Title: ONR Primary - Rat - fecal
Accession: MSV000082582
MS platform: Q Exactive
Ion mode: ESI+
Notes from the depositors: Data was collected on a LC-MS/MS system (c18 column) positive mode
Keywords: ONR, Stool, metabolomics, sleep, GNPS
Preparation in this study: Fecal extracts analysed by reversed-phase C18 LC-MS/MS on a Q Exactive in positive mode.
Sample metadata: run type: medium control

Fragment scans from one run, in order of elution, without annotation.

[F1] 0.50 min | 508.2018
peak 120.081 92 / peak 139.002 5 / peak 166.086 100 / peak 505.204 6

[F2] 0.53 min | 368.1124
peak 203.052 23 / peak 204.056 13 / peak 205.057 46 / peak 279.251 13 / peak 284.062 12 / peak 284.268 12 / peak 368.115 100

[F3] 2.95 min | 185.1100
peak 84.960 100 / peak 102.970 18 / peak 120.965 2 / peak 120.981 7 / peak 125.986 8 / peak 143.997 16 / peak 162.007 10

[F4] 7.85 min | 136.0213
peak 77.059 2 / peak 86.004 3 / peak 97.913 3 / peak 127.895 3 / peak 136.021 100

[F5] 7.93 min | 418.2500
peak 64.978 9 / peak 90.977 5 / peak 122.908 4 / peak 210.183 4 / peak 238.022 4 / peak 395.345 4 / peak 403.224 100 / peak 404.228 8 /
peak 418.248 76

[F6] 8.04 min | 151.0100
peak 78.999 8 / peak 87.004 6 / peak 88.004 100 / peak 97.010 56 / peak 111.020 20 / peak 115.964 26 / peak 133.974 13 / peak 138.980 11

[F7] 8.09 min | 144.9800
peak 62.929 19 / peak 103.955 12 / peak 121.966 100 / peak 144.982 5

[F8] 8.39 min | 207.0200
peak 115.964 100 / peak 116.972 5 / peak 133.975 31 / peak 156.991 5 / peak 165.991 7 / peak 184.001 12

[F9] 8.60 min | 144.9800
peak 62.929 18 / peak 103.955 13 / peak 121.966 100 / peak 144.982 6

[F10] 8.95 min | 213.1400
peak 88.076 20 / peak 121.956 14 / peak 145.044 35 / peak 149.941 9 / peak 182.850 9 / peak 188.169 9 / peak 195.131 14 / peak 213.142 100

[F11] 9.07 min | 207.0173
peak 115.964 100 / peak 116.972 4 / peak 133.975 33 / peak 156.990 6 / peak 165.991 8 / peak 184.002 13

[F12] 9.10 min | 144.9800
peak 62.929 19 / peak 103.955 12 / peak 121.966 100 / peak 144.982 6

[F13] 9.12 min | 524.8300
peak 78.984 4 / peak 184.889 100 / peak 211.256 5 / peak 252.876 57 / peak 320.863 43

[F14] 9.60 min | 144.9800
peak 62.929 17 / peak 103.956 11 / peak 121.966 100 / peak 144.982 5

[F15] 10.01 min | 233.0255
peak 79.950 7 / peak 87.977 44 / peak 104.008 100 / peak 105.004 9 / peak 122.120 7 / peak 147.014 17 / peak 174.128 7 / peak 187.884 15

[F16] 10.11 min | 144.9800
peak 62.929 19 / peak 103.955 12 / peak 121.966 100 / peak 144.982 6

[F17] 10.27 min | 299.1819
peak 55.080 5 / peak 72.956 7 / peak 85.964 6 / peak 90.977 8 / peak 162.998 12 / peak 299.183 100

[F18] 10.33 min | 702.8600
peak 85.966 6 / peak 90.977 58 / peak 103.856 7 / peak 158.964 61 / peak 226.952 100 / peak 239.279 8 / peak 274.179 9 / peak 362.927 16 /
peak 636.458 7

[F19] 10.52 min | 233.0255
peak 80.050 6 / peak 87.977 38 / peak 97.104 6 / peak 104.008 100 / peak 105.004 9 / peak 108.132 6 / peak 147.013 23 / peak 200.176 7 /
peak 210.899 7

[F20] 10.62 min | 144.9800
peak 62.929 19 / peak 103.955 12 / peak 121.966 100 / peak 144.982 6

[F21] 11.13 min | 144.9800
peak 62.929 20 / peak 103.955 13 / peak 121.966 100 / peak 144.982 6

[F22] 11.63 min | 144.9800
peak 62.929 19 / peak 103.955 12 / peak 121.966 100 / peak 144.982 6

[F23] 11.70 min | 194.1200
peak 58.066 21 / peak 129.095 4 / peak 135.044 70 / peak 194.118 100

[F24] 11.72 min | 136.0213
peak 94.065 12 / peak 108.081 3 / peak 136.022 100

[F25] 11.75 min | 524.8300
peak 55.066 5 / peak 94.896 7 / peak 184.889 100 / peak 252.877 78 / peak 320.864 40 / peak 359.282 6

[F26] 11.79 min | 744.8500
peak 64.978 56 / peak 90.977 6 / peak 158.964 4 / peak 200.952 100 / peak 226.952 5 / peak 336.926 23 / peak 404.914 4

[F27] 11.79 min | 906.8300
peak 90.977 43 / peak 158.964 55 / peak 226.952 100 / peak 294.938 3 / peak 362.927 14 / peak 430.914 12

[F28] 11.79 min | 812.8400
peak 64.978 48 / peak 90.977 9 / peak 158.964 8 / peak 200.952 100 / peak 226.951 7 / peak 336.927 21 / peak 404.914 6

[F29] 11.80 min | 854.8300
peak 64.978 36 / peak 87.105 4 / peak 90.977 7 / peak 130.953 5 / peak 151.192 6 / peak 158.964 7 / peak 174.953 100 / peak 200.952 54 /
peak 226.952 9 / peak 242.940 24 / peak 292.778 5 / peak 295.842 5 / peak 310.927 36 / peak 338.877 5 / peak 348.148 6 / peak 378.915 12 /
peak 446.904 11 / peak 702.327 6
